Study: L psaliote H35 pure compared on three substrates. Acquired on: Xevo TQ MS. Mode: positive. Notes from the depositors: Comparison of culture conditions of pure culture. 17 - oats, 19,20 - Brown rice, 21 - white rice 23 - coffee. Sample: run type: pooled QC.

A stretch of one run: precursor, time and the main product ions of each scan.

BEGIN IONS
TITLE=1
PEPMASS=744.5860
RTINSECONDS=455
184.071 2
641.512 2
657.508 100
658.509 58
659.513 10
660.514 3
670.532 13
671.537 4
685.560 3
END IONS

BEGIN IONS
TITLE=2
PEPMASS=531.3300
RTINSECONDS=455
157.103 22
169.049 41
173.136 21
235.088 21
262.251 40
298.252 20
312.105 21
320.263 24
405.200 29
407.217 32
408.224 21
447.245 100
461.271 36
493.367 31
END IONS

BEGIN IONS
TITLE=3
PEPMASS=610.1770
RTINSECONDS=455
221.081 21
266.991 6
267.006 12
277.216 5
281.050 24
282.049 11
326.969 5
355.070 100
356.071 35
357.067 18
377.323 6
415.037 7
489.050 5
579.441 17
END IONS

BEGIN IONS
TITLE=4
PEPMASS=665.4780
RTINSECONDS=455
163.060 2
249.163 1
300.286 2
377.322 2
390.367 1
606.463 3
606.496 6
616.503 3
630.607 1
648.618 1
649.640 1
650.506 1
650.623 1
665.475 100
END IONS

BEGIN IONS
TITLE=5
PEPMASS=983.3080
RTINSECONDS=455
73.046 7
267.000 27
281.053 44
282.049 7
341.018 51
342.018 19
343.016 10
355.070 100
356.069 37
357.068 21
371.098 12
429.092 23
430.090 18
431.089 11
END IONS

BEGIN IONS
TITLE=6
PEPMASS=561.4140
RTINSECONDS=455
95.089 4
145.065 100
146.069 18
147.076 2
181.067 3
183.073 3
197.101 3
221.094 3
235.105 3
277.158 36
278.156 4
278.167 4
441.799 3
475.017 2
END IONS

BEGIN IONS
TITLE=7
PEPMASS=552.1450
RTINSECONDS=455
165.063 5
221.085 9
281.051 100
282.053 28
283.044 19
300.074 4
341.020 14
341.034 8
415.032 17
416.038 7
503.103 29
504.116 14
505.104 5
506.114 5
END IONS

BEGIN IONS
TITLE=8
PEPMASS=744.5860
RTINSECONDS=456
379.280 2
406.329 2
657.505 100
658.507 40
659.492 5
659.522 5
670.509 2
670.540 10
671.549 2
685.502 3
END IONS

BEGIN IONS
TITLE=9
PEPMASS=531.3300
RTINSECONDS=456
73.032 34
145.063 89
169.056 41
235.099 72
262.256 34
277.157 43
281.050 46
287.248 27
363.312 42
405.196 33
447.251 48
493.371 75
516.483 37
531.326 100
END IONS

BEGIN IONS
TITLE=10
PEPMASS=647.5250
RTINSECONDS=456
173.135 49
187.144 28
213.173 28
233.227 26
279.230 46
335.261 39
337.283 51
351.287 100
353.273 47
444.297 26
615.468 38
615.513 99
617.474 28
622.469 28
END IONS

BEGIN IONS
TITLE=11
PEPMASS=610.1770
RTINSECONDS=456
147.070 11
221.084 23
266.998 16
267.995 7
281.044 16
281.058 13
355.070 100
356.069 32
357.059 7
357.078 10
400.985 8
415.033 7
579.434 23
580.443 8
END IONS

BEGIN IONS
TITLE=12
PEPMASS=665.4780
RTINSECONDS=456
73.052 3
121.100 2
377.325 4
606.472 4
606.496 6
607.497 4
615.499 3
616.502 9
617.508 2
626.513 2
647.453 2
648.621 12
663.468 2
665.478 100
END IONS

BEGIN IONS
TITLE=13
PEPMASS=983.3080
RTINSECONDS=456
267.001 23
267.998 8
281.049 32
282.052 8
341.016 34
342.017 13
343.020 9
355.071 100
356.069 34
357.062 6
371.106 10
429.090 24
430.088 14
981.676 5
END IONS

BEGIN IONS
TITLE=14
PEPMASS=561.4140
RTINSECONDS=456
115.055 4
135.115 3
145.066 100
146.065 8
147.067 4
195.089 4
221.096 5
222.100 4
235.113 3
249.123 5
277.159 40
278.158 6
278.177 4
441.810 4
END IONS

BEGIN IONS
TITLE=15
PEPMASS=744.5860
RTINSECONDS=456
463.290 2
642.530 2
657.507 100
657.745 2
658.506 47
659.499 2
659.532 4
670.498 2
670.529 6
670.551 4
685.490 2
685.556 4
END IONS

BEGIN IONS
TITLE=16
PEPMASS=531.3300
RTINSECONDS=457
133.092 32
145.065 100
146.068 45
169.055 36
177.168 69
277.160 70
337.181 30
354.179 29
447.263 32
491.382 48
493.350 83
493.377 34
516.463 32
519.068 33
END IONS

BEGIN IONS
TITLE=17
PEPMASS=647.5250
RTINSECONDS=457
117.071 53
235.118 73
244.176 49
261.214 85
266.250 67
327.189 98
339.280 88
353.251 49
353.269 100
367.295 53
597.493 51
608.425 50
615.512 59
616.500 58
END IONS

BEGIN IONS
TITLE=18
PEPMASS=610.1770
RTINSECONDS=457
73.048 8
147.064 8
221.079 16
221.093 17
266.997 14
267.995 8
281.049 19
282.050 12
355.070 100
356.070 34
357.070 20
400.985 7
579.439 60
580.443 14
END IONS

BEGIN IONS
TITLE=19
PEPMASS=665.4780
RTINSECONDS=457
249.076 2
311.283 3
337.276 5
377.321 12
597.422 3
606.485 17
607.497 3
616.498 17
626.501 3
627.425 3
636.319 3
647.476 3
648.633 7
665.476 100
END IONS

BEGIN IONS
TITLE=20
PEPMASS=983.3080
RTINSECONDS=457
266.997 25
281.051 35
282.054 8
341.018 50
342.023 10
343.006 7
355.072 100
356.070 47
357.071 22
371.106 6
372.107 8
429.088 28
430.087 13
431.088 11
END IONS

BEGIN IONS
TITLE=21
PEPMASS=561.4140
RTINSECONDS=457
139.114 22
145.064 100
146.068 12
212.113 8
246.234 11
276.270 9
277.160 45
278.178 8
475.998 12
477.261 7
479.347 11
506.402 7
517.242 11
544.094 8
END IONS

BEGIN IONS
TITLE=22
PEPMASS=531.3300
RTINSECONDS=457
145.066 85
147.074 40
184.113 62
193.101 69
239.175 66
249.128 40
267.209 42
277.156 61
323.276 100
361.242 39
403.192 93
404.782 56
406.213 39
493.378 60
END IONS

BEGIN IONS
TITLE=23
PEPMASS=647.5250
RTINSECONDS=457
145.065 88
158.104 62
259.207 52
269.119 80
270.079 58
279.238 86
337.273 100
367.293 54
401.333 59
593.351 51
606.382 55
608.371 55
615.499 62
647.533 60
END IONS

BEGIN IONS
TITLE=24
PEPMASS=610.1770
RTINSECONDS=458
143.087 7
221.080 25
221.091 11
249.123 9
267.000 20
281.051 17
317.205 11
355.071 100
356.070 40
357.070 27
400.978 19
579.441 32
580.444 13
591.435 9
END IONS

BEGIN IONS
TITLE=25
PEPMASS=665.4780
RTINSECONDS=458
183.120 3
353.211 3
377.315 6
378.326 3
460.958 4
475.997 3
606.491 9
607.502 5
608.447 4
616.497 18
617.379 4
648.621 11
650.641 4
665.479 100
END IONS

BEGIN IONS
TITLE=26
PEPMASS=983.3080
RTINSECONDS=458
223.066 7
266.997 20
268.000 8
281.049 35
282.050 12
341.017 47
342.021 13
355.070 100
356.068 40
357.073 15
358.065 7
371.105 10
429.091 26
430.092 18
END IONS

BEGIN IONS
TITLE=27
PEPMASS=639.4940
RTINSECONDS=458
192.076 1
209.135 1
237.076 2
259.254 1
264.274 1
282.279 1
295.166 1
300.297 1
359.261 1
621.499 2
622.604 1
622.628 1
623.623 1
639.496 100
END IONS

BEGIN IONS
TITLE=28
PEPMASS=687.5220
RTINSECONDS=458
95.081 1
203.108 1
270.069 1
273.074 2
278.169 1
337.271 1
347.292 1
351.230 1
381.262 2
407.290 1
473.371 1
641.507 2
641.533 2
687.517 100
END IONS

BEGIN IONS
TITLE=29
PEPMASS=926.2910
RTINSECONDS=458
207.033 14
223.061 18
224.062 8
266.998 12
281.051 58
282.053 12
341.017 46
342.018 17
355.068 100
356.067 28
357.066 14
371.098 9
429.087 37
430.083 7
END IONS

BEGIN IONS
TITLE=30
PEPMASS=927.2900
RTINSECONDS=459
207.032 17
223.064 23
267.002 21
281.052 56
282.054 13
283.045 14
341.018 45
342.019 18
343.016 21
355.070 100
356.072 48
357.068 26
429.087 39
430.089 15
END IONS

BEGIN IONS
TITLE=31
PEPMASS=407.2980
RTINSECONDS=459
155.087 9
183.118 12
209.133 10
249.164 36
250.172 23
251.178 29
252.183 15
281.198 10
305.231 10
335.271 10
349.285 24
375.306 100
376.306 23
377.314 9
END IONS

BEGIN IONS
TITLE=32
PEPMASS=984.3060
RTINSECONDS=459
223.065 11
266.997 19
281.049 30
282.049 13
341.019 50
342.014 27
343.020 10
355.071 100
356.076 55
357.068 31
371.101 11
429.081 18
430.085 19
431.081 14
END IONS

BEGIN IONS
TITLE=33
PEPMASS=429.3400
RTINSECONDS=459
149.055 27
149.071 22
165.089 100
166.090 20
166.101 24
167.076 48
181.085 23
221.124 27
341.012 42
341.025 39
343.003 26
387.385 28
414.349 34
415.030 51
END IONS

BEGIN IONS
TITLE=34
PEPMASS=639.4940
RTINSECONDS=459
192.076 1
195.078 1
241.155 1
277.156 2
281.155 1
295.161 1
300.289 2
300.303 1
309.185 2
377.315 1
621.502 3
622.620 2
623.609 1
639.498 100
END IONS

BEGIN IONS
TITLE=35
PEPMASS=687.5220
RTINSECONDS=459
149.138 2
239.179 2
254.110 4
262.252 2
263.174 3
273.065 2
273.083 3
288.126 2
349.243 4
473.354 2
473.379 5
641.508 6
645.473 4
687.520 100
END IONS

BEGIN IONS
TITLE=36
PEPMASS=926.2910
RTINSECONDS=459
207.033 20
223.064 31
225.051 9
267.000 23
281.050 61
341.018 47
342.018 11
343.014 12
355.071 100
356.072 52
357.069 29
371.102 13
429.086 34
431.105 8
END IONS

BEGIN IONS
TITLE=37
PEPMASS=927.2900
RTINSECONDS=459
207.033 24
223.067 14
266.998 16
281.051 48
283.049 10
341.016 37
342.021 11
355.069 100
356.069 33
357.069 28
371.098 8
429.091 22
430.085 12
431.083 9
END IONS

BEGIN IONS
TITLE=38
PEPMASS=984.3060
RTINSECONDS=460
207.033 10
266.996 23
281.053 39
282.053 15
303.164 8
341.019 40
342.018 24
343.015 9
355.070 100
356.068 41
357.070 50
358.062 10
371.099 8
429.089 28
END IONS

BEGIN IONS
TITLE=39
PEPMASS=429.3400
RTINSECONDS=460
147.063 36
165.092 41
167.062 31
207.099 28
219.147 100
221.104 46
227.142 46
259.174 34
341.015 61
342.020 54
343.016 55
354.287 54
397.211 36
415.043 77
END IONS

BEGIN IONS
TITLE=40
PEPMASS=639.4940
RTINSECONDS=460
157.103 1
249.140 1
249.165 2
259.154 1
264.269 1
266.134 1
277.156 2
295.166 1
300.296 1
309.183 3
621.493 2
622.488 1
622.617 1
639.497 100
END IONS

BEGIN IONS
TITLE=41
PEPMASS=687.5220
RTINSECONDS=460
143.086 1
185.020 1
254.112 3
295.196 1
349.254 1
351.252 3
352.258 1
473.382 2
572.423 1
631.393 1
641.522 1
645.413 1
646.650 1
687.518 100
END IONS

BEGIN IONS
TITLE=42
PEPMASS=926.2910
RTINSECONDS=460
207.034 6
223.065 19
267.000 18
281.051 39
282.060 6
341.019 28
342.017 9
355.071 100
356.070 24
357.072 10
371.105 6
429.089 37
430.084 8
431.086 5
END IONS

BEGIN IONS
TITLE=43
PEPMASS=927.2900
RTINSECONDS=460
207.029 8
223.061 9
224.062 7
266.999 28
281.049 41
283.047 8
341.019 17
342.017 7
355.070 100
356.071 48
357.055 7
357.079 10
429.091 19
430.082 9
END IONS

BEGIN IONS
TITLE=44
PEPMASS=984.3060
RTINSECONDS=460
207.031 12
266.999 38
267.995 16
281.051 46
283.051 14
341.015 43
342.017 30
343.017 16
355.069 100
356.069 69
357.069 35
371.102 27
429.090 34
430.088 30
END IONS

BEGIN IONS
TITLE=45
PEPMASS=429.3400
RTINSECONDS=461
125.063 35
135.044 36
163.110 30
166.092 32
167.068 87
179.061 100
189.090 53
207.103 34
284.043 59
341.014 100
351.155 31
367.360 35
391.309 40
403.310 53
END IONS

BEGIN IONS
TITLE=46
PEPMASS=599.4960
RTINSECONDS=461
121.104 2
123.116 2
245.232 2
263.237 3
301.213 10
319.229 3
319.261 2
321.240 34
322.232 4
339.302 2
526.369 3
543.463 4
558.384 3
599.503 100
END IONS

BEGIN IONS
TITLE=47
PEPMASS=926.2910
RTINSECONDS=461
73.044 8
207.033 7
223.062 17
267.002 10
281.052 26
282.049 7
283.056 6
341.023 22
355.070 100
356.071 22
357.068 23
371.107 8
429.088 27
431.082 8
END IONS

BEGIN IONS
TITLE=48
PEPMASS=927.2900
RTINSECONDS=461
207.034 25
223.063 14
267.001 13
281.037 19
281.049 60
282.054 9
341.021 38
355.070 100
356.069 55
358.067 14
371.099 13
429.090 25
430.091 28
537.103 8
END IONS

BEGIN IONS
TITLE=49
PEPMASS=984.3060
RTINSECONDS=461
73.048 12
223.059 23
267.002 17
281.050 39
341.000 13
341.024 19
342.012 16
343.013 14
355.071 100
356.068 73
357.069 38
429.088 10
430.091 17
431.090 12
END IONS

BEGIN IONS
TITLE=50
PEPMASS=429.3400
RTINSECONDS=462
139.070 24
165.093 79
167.070 100
171.121 26
205.119 29
207.105 36
326.964 25
338.152 29
341.010 23
341.024 31
342.012 30
343.018 25
346.999 37
415.045 36
END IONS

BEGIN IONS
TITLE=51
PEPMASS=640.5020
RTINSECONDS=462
249.137 4
277.155 13
295.170 5
309.186 6
351.253 10
384.350 3
557.573 3
589.449 5
605.579 3
621.494 5
622.490 4
622.623 7
623.621 4
640.503 100
END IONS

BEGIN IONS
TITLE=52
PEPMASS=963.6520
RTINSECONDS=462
538.205 10
610.896 13
683.356 100
684.346 23
684.371 35
751.037 11
END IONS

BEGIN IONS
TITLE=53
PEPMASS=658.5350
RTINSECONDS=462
242.145 1
243.082 1
283.273 1
321.238 5
364.237 2
377.266 2
405.242 1
429.226 1
459.279 2
620.457 2
621.406 1
637.487 1
639.513 1
658.532 100
END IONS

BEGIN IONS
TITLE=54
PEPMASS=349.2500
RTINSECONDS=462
137.135 34
143.085 33
155.084 25
173.128 59
184.120 40
199.151 100
200.158 23
225.167 29
243.210 31
252.183 30
263.183 23
265.190 34
265.202 26
270.061 66
END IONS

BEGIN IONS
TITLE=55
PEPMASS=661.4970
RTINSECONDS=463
181.123 4
230.034 4
311.291 8
329.120 5
406.204 5
605.387 5
607.389 6
615.497 81
616.478 13
616.507 23
623.456 4
623.482 5
645.458 7
661.502 100
END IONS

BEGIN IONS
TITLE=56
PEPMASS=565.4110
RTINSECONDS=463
137.960 10
157.160 8
162.111 8
170.106 8
251.176 11
255.142 12
273.151 9
309.186 14
341.024 8
441.802 11
442.811 8
524.375 16
548.504 14
565.419 100
END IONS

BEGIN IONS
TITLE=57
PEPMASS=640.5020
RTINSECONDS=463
145.059 6
239.135 6
249.167 9
250.164 7
277.158 22
282.281 9
295.166 10
309.186 11
351.249 10
355.072 8
513.232 5
622.620 14
623.609 12
640.503 100
END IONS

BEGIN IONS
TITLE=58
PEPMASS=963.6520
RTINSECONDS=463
123.118 14
261.223 16
378.156 15
512.330 15
515.276 15
617.520 13
652.744 22
683.341 100
683.364 100
684.393 18
685.372 16
801.550 27
818.512 14
961.696 15
END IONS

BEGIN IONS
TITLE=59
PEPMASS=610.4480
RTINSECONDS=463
145.064 21
193.099 34
221.134 24
241.157 49
249.126 41
277.157 100
279.171 55
295.171 20
309.182 27
313.277 20
333.240 46
559.409 32
591.441 41
610.452 66
END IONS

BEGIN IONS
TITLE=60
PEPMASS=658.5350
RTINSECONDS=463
89.065 78
220.204 56
263.245 52
269.226 66
280.117 56
321.244 96
351.255 73
353.264 81
357.063 54
401.285 73
449.195 97
459.287 78
493.251 88
595.486 100
END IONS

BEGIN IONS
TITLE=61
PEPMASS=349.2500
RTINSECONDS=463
131.088 21
137.133 21
143.097 19
160.128 15
173.135 14
186.139 14
199.150 100
223.153 13
237.160 27
251.181 23
265.195 20
268.095 12
270.058 19
279.212 56
END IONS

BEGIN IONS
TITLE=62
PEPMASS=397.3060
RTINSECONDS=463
135.114 73
147.083 65
147.119 100
166.889 57
190.171 65
195.113 65
204.178 56
253.203 73
273.253 61
338.290 58
343.024 73
358.069 59
378.327 62
379.331 73
END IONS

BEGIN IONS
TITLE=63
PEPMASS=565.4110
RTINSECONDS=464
119.086 9
157.070 12
233.228 9
279.176 18
286.109 7
300.107 11
309.184 7
311.199 7
393.312 8
441.798 16
485.421 7
527.461 13
535.415 7
565.417 100
END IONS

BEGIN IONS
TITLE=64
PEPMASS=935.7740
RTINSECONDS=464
262.160 19
337.229 15
338.245 17
575.502 31
599.501 16
607.474 24
637.491 15
639.486 100
640.535 16
653.489 48
654.475 41
655.480 17
676.456 18
723.500 20
END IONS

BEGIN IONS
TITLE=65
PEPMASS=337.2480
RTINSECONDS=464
67.058 79
91.061 64
93.073 56
95.084 70
109.105 86
135.113 92
145.065 68
171.120 100
212.149 83
214.163 50
253.190 59
263.235 74
267.030 54
277.208 79
END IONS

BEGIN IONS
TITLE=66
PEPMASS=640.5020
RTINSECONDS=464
145.065 40
241.155 48
249.162 32
277.160 79
282.284 41
300.283 33
309.176 37
309.192 35
313.274 35
351.249 33
589.465 40
622.488 33
622.615 100
623.605 48
END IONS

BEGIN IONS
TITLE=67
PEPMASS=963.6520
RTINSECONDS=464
118.087 48
269.220 38
313.279 46
337.282 44
356.075 40
455.271 37
591.492 48
633.558 44
647.535 68
670.474 60
683.347 100
946.712 38
947.182 48
961.718 41
END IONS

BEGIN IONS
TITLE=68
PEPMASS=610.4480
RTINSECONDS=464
81.072 19
142.076 22
165.091 32
249.129 28
251.177 17
277.158 26
278.159 33
295.173 33
309.189 28
333.240 28
338.282 18
560.404 20
592.437 18
610.454 100
END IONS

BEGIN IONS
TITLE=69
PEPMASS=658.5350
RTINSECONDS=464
83.045 20
109.102 28
213.150 29
285.116 51
321.240 24
322.230 75
337.133 21
377.272 100
377.323 34
382.293 23
474.988 26
527.448 25
598.512 28
620.436 36
END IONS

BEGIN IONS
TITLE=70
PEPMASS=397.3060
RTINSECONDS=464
150.097 28
174.142 48
176.116 21
185.136 21
188.107 44
189.158 24
253.192 23
281.230 26
299.171 25
312.122 20
326.261 19
341.007 22
341.031 28
355.369 100
END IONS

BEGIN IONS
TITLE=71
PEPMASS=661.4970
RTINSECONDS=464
279.169 8
311.295 8
312.301 5
326.971 4
331.264 5
348.220 4
377.336 5
541.361 6
614.466 8
615.502 15
616.511 7
623.427 5
643.468 6
661.502 100
END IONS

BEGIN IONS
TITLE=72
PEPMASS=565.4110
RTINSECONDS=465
131.052 17
132.057 9
145.064 9
160.077 95
192.108 12
221.136 14
225.126 18
279.174 29
343.022 13
441.804 7
453.419 7
525.342 10
527.455 100
548.492 8
END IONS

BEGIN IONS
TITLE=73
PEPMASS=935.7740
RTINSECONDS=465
175.143 39
280.096 41
282.056 40
283.257 30
366.196 30
463.331 44
527.397 53
604.337 30
639.501 73
653.482 42
654.466 34
655.496 100
824.553 32
850.510 50
END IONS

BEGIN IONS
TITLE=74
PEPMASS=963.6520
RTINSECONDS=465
123.118 43
339.291 63
429.099 54
482.389 44
489.043 64
516.213 44
547.398 46
563.059 47
585.434 41
615.499 46
617.499 46
636.233 66
672.496 66
735.594 100
END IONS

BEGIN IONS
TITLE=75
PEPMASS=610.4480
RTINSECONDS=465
165.087 100
203.108 36
207.080 44
278.174 38
282.053 42
311.090 34
313.273 37
321.241 48
338.277 39
356.060 46
363.187 51
369.247 57
579.334 36
593.455 40
END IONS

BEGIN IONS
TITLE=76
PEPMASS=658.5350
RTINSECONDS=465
163.038 26
173.045 70
222.236 38
260.251 100
261.218 40
280.120 39
282.095 26
307.218 41
325.202 52
377.261 27
378.322 26
416.256 46
518.346 29
590.192 54
END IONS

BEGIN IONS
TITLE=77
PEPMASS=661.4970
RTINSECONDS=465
164.804 15
165.040 19
205.150 15
253.165 41
276.257 21
276.274 19
311.293 28
341.020 16
378.255 16
462.432 18
549.297 21
599.519 16
614.367 24
661.495 100
END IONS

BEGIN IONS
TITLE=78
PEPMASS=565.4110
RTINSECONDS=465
131.049 34
132.052 11
157.066 11
160.075 65
177.107 10
183.079 26
185.140 12
210.103 7
276.270 11
288.254 8
510.414 7
510.434 13
527.457 100
563.427 12
END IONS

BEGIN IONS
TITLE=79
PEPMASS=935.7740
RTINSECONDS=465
123.074 100
150.043 47
236.222 51
263.217 53
277.204 56
351.295 47
467.415 54
530.400 48
535.409 71
563.101 46
653.454 49
657.506 53
743.969 63
904.612 54
END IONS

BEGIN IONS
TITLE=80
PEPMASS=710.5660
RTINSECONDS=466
259.242 20
260.246 4
272.260 14
276.268 100
277.271 27
294.278 8
368.314 12
530.493 47
531.495 23
532.505 21
533.507 6
548.504 9
549.505 7
710.561 15
END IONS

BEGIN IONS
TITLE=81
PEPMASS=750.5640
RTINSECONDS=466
621.485 100
END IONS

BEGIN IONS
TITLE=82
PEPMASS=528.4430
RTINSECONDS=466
160.076 100
161.082 15
199.193 2
259.247 9
276.267 54
277.274 10
502.480 2
510.409 6
510.435 9
END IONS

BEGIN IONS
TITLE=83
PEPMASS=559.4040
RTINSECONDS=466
109.106 32
129.076 40
131.050 91
135.120 74
147.112 58
157.067 41
158.065 100
171.079 37
172.086 37
183.084 51
197.102 52
263.242 44
279.171 99
514.422 35
END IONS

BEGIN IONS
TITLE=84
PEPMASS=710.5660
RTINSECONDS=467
259.242 20
272.257 13
276.269 100
277.272 24
294.281 7
338.306 5
368.316 12
369.318 4
530.494 63
531.497 23
532.506 28
533.515 4
548.503 16
710.559 16
END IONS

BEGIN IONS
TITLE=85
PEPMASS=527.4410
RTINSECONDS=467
160.076 100
161.080 4
203.176 3
259.237 9
259.250 3
272.256 3
276.267 34
368.394 4
510.422 6
511.434 7
END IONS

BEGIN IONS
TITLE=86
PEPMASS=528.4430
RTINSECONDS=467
91.054 4
133.101 6
147.122 7
160.075 59
161.080 10
217.194 5
259.241 19
259.259 5
272.273 4
276.269 100
277.260 3
394.398 4
510.425 6
511.435 8
END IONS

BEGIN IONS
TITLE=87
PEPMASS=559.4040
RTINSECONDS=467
67.058 24
95.085 41
131.050 58
147.080 30
170.072 21
183.078 41
189.162 30
227.176 33
263.230 26
279.175 100
415.356 28
423.319 26
487.208 32
524.202 22
END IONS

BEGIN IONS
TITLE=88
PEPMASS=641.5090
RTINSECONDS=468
69.000 4
160.116 5
183.080 4
248.087 9
265.120 27
277.158 4
278.167 5
282.287 6
562.482 6
591.466 10
603.436 5
622.353 5
622.616 9
641.507 100
END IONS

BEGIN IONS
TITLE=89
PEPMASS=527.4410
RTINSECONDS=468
115.045 5
145.080 7
147.112 5
160.077 88
161.074 15
177.110 6
259.247 12
272.264 5
276.264 100
276.277 82
336.292 6
363.168 9
510.420 15
510.440 19
END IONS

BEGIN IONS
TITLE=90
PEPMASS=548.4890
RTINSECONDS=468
81.075 6
259.242 33
272.263 30
276.268 100
277.267 22
277.281 7
278.247 5
278.269 5
294.281 18
338.300 6
354.301 5
368.326 14
530.493 16
531.496 11
END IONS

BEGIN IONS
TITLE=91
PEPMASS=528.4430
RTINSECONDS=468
83.088 4
105.076 4
119.083 6
132.083 5
133.102 4
147.120 7
160.076 49
161.082 9
170.062 4
259.239 30
276.271 100
277.267 10
510.425 8
512.442 4
END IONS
